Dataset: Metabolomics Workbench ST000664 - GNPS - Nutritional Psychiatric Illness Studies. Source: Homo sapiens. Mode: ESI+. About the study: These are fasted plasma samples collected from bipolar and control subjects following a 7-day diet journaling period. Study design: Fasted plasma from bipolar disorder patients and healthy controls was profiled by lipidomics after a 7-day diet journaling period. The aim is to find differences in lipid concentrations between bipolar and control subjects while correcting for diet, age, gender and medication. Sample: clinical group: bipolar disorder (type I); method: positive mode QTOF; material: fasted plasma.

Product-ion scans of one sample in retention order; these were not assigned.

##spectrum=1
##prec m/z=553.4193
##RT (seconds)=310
59.0637 1000
553.4167 529

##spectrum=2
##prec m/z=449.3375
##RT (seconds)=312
59.0617 588
116.9720 43
195.0372 119
196.0433 46
197.0426 62
254.0925 53
255.0924 42
388.9720 39
431.0185 41
449.3416 1000

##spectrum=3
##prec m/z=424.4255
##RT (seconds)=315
59.0619 429
89.0588 245
110.1031 61
125.0953 86
133.0847 86
134.9973 67
149.0215 70
239.1476 1000
279.1647 96
364.1933 238
407.3129 446
407.3362 349
424.4297 554

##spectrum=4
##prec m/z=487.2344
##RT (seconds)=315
57.0717 26
117.0176 28
147.0193 112
147.1193 38
165.0298 29
165.0926 66
203.1110 22
210.9922 50
229.0057 120
232.9747 92
250.9982 41
324.9073 90
361.0985 169
417.1588 1000
417.1860 35
426.9908 89
427.0133 226
427.0269 69
427.3516 32
445.0231 76
445.3626 22
487.2293 285

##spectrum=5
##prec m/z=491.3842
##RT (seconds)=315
59.0621 497
100.1098 12
100.1190 6
195.0376 51
431.1779 25
456.3365 26
491.3855 1000

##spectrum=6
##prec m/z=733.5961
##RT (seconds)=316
184.0730 599
195.0446 12
465.3417 11
522.3217 9
673.3973 17
675.5474 898
715.5596 11
715.5871 61
716.5837 11
733.5892 1000

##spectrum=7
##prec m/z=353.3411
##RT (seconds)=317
59.0630 52
69.0721 58
98.9764 16
146.8721 172
148.8893 264
161.0975 21
195.0299 26
226.1724 19
232.9412 13
232.9825 1000
233.9806 25
233.9930 44
250.9914 307
293.0032 583
293.0675 42
294.0048 72
311.0163 143
311.0402 49
335.1503 15
336.2842 23
336.3218 66
353.3448 396

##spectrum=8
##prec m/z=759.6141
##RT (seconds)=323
184.0734 312
701.5597 1000

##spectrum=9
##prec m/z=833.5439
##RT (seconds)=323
163.1111 31
179.1060 173
217.1576 90
219.1736 454
235.1691 180
260.1652 43
346.1744 112
362.1703 87
524.2833 33
564.3417 231
648.3246 43
686.3554 22
723.5359 27
742.4471 31
770.5057 28
773.5117 40
775.5422 22
782.4948 21
782.5270 40
799.5122 81
816.5011 22
833.5392 1000

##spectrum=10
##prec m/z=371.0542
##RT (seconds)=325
59.0636 142
91.0544 45
116.9682 452
118.9178 54
134.9816 68
159.0146 47
162.9480 220
180.9542 32
195.0367 943
232.9811 77
240.0285 36
262.2581 71
263.2612 78
268.2581 34
268.9510 77
293.0056 50
310.9902 49
329.0095 133
329.0234 48
353.0382 49
361.7559 296
371.0548 1000

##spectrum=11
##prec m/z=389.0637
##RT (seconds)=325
116.9683 306
134.9791 39
152.9876 21
195.0361 1000
329.0086 16
371.0560 199
389.0661 65

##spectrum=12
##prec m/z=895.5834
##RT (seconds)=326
184.0736 223
701.5605 1000
723.5361 13
775.4965 30
833.4786 11
895.5808 172

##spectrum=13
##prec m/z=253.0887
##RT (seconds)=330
59.0629 456
88.9374 29
92.9323 11
114.9526 37
116.9683 749
134.9782 64
152.9885 36
195.0362 1000
253.0891 97

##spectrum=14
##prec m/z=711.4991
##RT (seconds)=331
59.0623 39
146.9860 25
184.0789 50
488.4657 17
488.5000 29
528.4741 682
652.4667 1000
711.4952 541

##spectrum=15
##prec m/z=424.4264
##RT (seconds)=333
59.0628 1000
59.0875 14
89.0626 16
109.1024 15
133.0852 61
149.0218 50
162.9459 36
222.0182 24
239.1474 219
250.2489 38
355.2524 99
364.2579 422
364.7631 73
389.3135 62
394.2824 29
406.2528 38
407.2647 72
407.3228 51
407.3392 83
407.3695 15
418.2055 44
424.4268 396

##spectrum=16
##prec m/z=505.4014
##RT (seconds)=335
59.0630 1000
195.0298 89
392.2378 38
427.3718 40
445.3772 27
447.3616 41
505.4000 887

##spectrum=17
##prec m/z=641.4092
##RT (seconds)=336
116.9679 59
134.9796 27
152.9863 16
195.0361 1000
253.0893 83
329.0162 27
371.0543 186
389.0644 172
565.0852 164
568.2528 15
581.4105 20
583.0826 30
624.3217 21
641.4144 180

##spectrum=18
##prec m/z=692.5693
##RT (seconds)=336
104.1109 9
124.9962 6
184.0736 261
185.0759 117
186.0771 110
187.0809 18
356.9669 6
674.5721 24
675.4656 9
692.5705 1000

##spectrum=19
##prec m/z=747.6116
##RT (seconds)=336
184.0735 520
689.5537 1000
729.5895 43
747.6019 883

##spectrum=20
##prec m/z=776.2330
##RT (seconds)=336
147.0667 26
184.0744 148
185.0783 43
223.0607 61
266.9980 74
281.0528 220
297.0779 64
299.0624 44
315.0940 31
341.0193 151
355.0693 424
359.0370 30
371.1017 461
415.0337 52
429.0854 251
445.1211 329
503.1024 83
503.1283 31
519.1335 49
519.1526 62
741.1911 217
776.2287 1000

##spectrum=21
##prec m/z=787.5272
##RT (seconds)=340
184.0734 149
185.0767 21
430.2050 12
444.2170 59
488.4819 7
503.2906 11
601.5186 12
602.5163 20
638.4224 28
646.4944 13
665.4688 9
668.4338 29
668.4525 8
683.4984 9
727.4990 16
728.4608 29
729.5901 16
753.5131 9
769.6112 12
784.9725 9
785.1307 9
787.5280 1000

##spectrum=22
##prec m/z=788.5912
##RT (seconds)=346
184.0732 199
220.1751 14
594.4928 29
730.5367 1000
788.5959 459

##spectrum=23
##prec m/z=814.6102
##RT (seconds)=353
184.0730 136
755.4618 10
756.5527 1000
814.6042 164

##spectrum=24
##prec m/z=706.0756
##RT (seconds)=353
86.0978 23
125.0007 55
184.0737 1000
185.0768 311
186.0777 166
687.5775 39
703.3481 15

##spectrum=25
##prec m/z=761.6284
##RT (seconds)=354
184.0738 313
685.5653 15
703.5741 1000
761.6266 131

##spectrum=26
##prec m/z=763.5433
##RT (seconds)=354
184.0730 230
185.0771 55
186.0764 25
687.5701 11
703.5759 12
704.5787 149
705.5820 1000
725.5615 29
733.5554 10
763.5504 42

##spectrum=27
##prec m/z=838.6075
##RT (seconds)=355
184.0738 124
780.5522 1000
838.6069 145

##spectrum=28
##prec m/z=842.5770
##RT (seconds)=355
59.0630 30
124.9993 11
184.0742 109
185.0794 36
186.0800 65
187.0761 21
725.5403 64
726.5582 68
780.5363 53
780.5849 49
783.5303 14
783.5547 115
783.5789 39
784.5731 1000
842.5740 937

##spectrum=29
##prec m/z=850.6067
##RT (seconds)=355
184.0747 107
792.5513 1000
850.6036 155

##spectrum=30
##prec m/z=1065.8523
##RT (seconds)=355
184.0726 183
341.3044 16
542.4938 60
627.5420 63
666.4563 21
666.4796 116
666.5167 23
703.5712 1000
704.5693 64
725.5550 688
726.5536 34
1065.8412 278

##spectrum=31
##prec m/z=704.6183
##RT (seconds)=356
86.0981 31
125.0004 69
166.0633 11
184.0738 1000
185.0765 436
686.5699 112
702.3188 58

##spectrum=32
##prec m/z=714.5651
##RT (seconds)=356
124.9995 13
126.0033 10
146.9813 22
184.0736 484
185.0789 31
502.4879 33
503.5114 26
520.5062 30
542.4944 266
573.4771 34
573.5006 43
666.4864 467
685.0291 12
685.5716 30
703.5751 1000
704.5570 23
704.5878 38
714.5625 167

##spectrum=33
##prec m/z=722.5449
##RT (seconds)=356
86.0990 8
184.0732 23
264.2692 15
280.2632 24
346.0190 6
462.8051 14
502.4988 108
503.5003 8
520.5105 101
631.0313 6
638.4222 15
652.4268 8
664.4265 7
664.5301 8
682.4409 44
693.0100 79
693.5032 6
703.5723 16
720.2072 20
720.2324 16
722.5516 1000

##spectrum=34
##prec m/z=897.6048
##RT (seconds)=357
184.0738 186
703.5755 1000
897.6060 188

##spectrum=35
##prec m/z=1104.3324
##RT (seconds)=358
184.0735 112
542.4732 12
542.4985 45
619.4836 36
666.4836 145
667.4805 14
703.5726 950
703.6476 13
704.5684 25
723.2044 35
725.5562 1000
726.5607 151
727.5567 27
743.4617 48
780.5438 121
780.5827 32
802.5511 207
803.5289 19
1104.3340 533

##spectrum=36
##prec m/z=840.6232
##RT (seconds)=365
184.0739 123
782.5682 1000
840.6174 196

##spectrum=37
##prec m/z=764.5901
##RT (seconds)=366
184.0734 258
337.2723 59
339.2894 14
568.5072 26
579.5374 22
623.5010 893
666.4813 22
692.4838 28
706.5369 1000
725.5509 27
743.5067 10
751.5648 37
762.0784 11

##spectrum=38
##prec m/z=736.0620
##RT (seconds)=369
124.9944 51
184.0730 189
185.0739 98
186.0748 14
186.0845 7
502.5075 56
528.5176 12
547.5334 35
552.5294 47
669.4942 78
676.5120 39
678.2872 39
706.5258 127
708.4510 13
736.0597 1000

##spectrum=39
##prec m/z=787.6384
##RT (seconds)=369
125.0000 12
184.0739 304
478.3268 15
529.5190 11
550.3377 11
646.4965 19
659.4473 19
727.5450 36
727.5792 77
729.5912 1000

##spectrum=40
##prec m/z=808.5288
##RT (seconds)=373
86.0978 24
125.0002 56
184.0737 1000
185.0768 480
186.0785 215
805.9705 123

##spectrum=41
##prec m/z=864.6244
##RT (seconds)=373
184.0737 114
803.9772 12
806.5675 1000
864.6220 110

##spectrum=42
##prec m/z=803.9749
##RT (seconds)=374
125.0034 27
184.0729 1000
185.0742 114
497.3455 14
621.4749 46
628.5255 21
745.4709 31
745.5258 37
745.5521 182
745.6064 25
780.5191 23
782.5686 867
783.5689 649
783.5952 110
784.5765 275
784.6201 12
800.9836 18

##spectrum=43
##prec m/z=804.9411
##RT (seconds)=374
184.0731 1000
185.0763 133
186.0796 71
621.4894 458
622.5089 99
717.5961 106
745.4833 416
745.5286 102
746.5440 54
746.5587 61
746.5776 61
780.5783 69
781.5578 62
782.5624 192
783.5810 597
783.6157 146
784.5537 153
784.5825 608
784.6371 83
785.5647 56
785.5865 292
786.5992 289

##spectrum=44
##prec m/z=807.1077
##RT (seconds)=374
86.0974 31
124.9999 64
166.0623 11
184.0732 1000
185.0759 107
496.3406 19
803.9766 31
804.9741 32

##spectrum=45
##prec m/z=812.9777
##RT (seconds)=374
125.0037 32
131.0880 33
184.0717 512
185.0807 93
186.0740 108
341.2945 51
550.3250 84
627.5413 1000
628.5146 157
628.5448 216
628.5803 54
629.5151 198
739.5746 39
753.4888 177
796.5779 40
802.5752 61
806.5373 71
806.5660 245
807.5667 102

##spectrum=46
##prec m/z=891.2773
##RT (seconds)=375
59.0620 19
184.0731 151
831.5183 20
832.5822 347
833.5873 1000
891.2812 143

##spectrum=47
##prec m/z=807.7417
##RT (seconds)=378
86.0977 25
125.0003 58
184.0735 1000
185.0765 343
497.3440 17
804.9788 113

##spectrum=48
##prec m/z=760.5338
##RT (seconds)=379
86.0979 29
125.0004 61
184.0732 1000
185.0760 558
186.0778 296
497.3419 22
498.3450 19
577.5092 15
758.1298 107
758.5682 21

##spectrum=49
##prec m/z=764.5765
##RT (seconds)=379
184.0737 22
313.2739 11
579.5349 188
623.5031 1000

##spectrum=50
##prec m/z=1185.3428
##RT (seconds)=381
184.0721 169
746.4662 67
758.5686 433
758.5864 142
759.5840 111
780.5555 436
781.5451 175
782.5738 1000
783.5372 69
804.5516 439
805.5258 137
806.5680 807
807.5544 87
808.5837 171
820.5893 63
828.5394 81
828.5667 63
829.5469 146
830.5582 88
854.5556 72
854.6000 72
1185.3347 461

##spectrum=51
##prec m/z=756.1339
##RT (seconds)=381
184.0731 1000
185.0769 37
575.4979 41
754.5536 23

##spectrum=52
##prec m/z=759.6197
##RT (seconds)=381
86.0980 45
125.0006 107
166.0628 19
184.0733 1000
184.8504 48
184.8666 19
184.9629 61
185.0757 391
479.3329 17
496.3397 39
497.3432 52
502.3304 14
503.3307 26
576.5059 28
757.1350 234

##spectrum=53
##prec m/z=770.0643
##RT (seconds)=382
146.9820 19
184.0728 272
185.0756 24
327.2906 21
502.3349 17
575.4979 28
576.5098 21
579.5343 203
580.5375 1000
581.5374 376
597.4854 109
598.4880 58
721.4765 116
722.4852 72
752.5515 62
753.5767 21
758.5657 770
759.5735 605
760.5724 67
761.5801 44
762.5779 17
770.0581 78

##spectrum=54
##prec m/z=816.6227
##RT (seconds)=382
184.0736 147
758.5680 1000
816.6211 130

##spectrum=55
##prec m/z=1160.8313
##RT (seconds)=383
184.0729 125
597.4799 18
597.4998 16
621.4749 18
622.5004 17
721.4741 66
722.4901 47
745.4795 59
746.5125 19
758.5710 1000
759.5325 24
759.5718 310
780.5530 949
781.5538 504
782.5677 503
783.5679 122
804.5506 437
805.5544 188
806.5557 51
806.5930 30
808.5930 36
1160.8370 604

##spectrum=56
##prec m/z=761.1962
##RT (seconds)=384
86.0978 19
124.9994 34
184.0735 1000
185.0765 355
186.0777 205
187.0806 19
759.1270 23

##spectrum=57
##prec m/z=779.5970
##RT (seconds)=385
184.0732 440
185.0766 33
579.5361 12
758.5678 1000
759.5707 789
760.5735 44

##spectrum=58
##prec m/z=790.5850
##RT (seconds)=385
184.0733 150
265.2520 14
339.2887 16
354.2823 11
605.5493 723
649.5173 1000
732.5470 27
758.5682 51
782.5663 73

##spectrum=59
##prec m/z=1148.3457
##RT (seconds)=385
184.0724 72
597.4807 47
721.4753 70
756.1433 10
758.5682 830
759.5630 69
780.5495 1000
781.5473 42
781.5764 14
1148.3358 228

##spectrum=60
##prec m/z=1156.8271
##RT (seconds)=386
184.0733 28
185.0728 8
478.3181 6
502.3326 15
758.5640 185
759.5722 230
760.5732 199
761.5773 91
762.5662 10
762.5864 14
777.5414 16
778.0434 26
780.5447 47
796.5221 11
1028.2048 5
1028.7115 5
1076.7545 5
1077.7701 6
1148.3424 9
1156.8224 1000
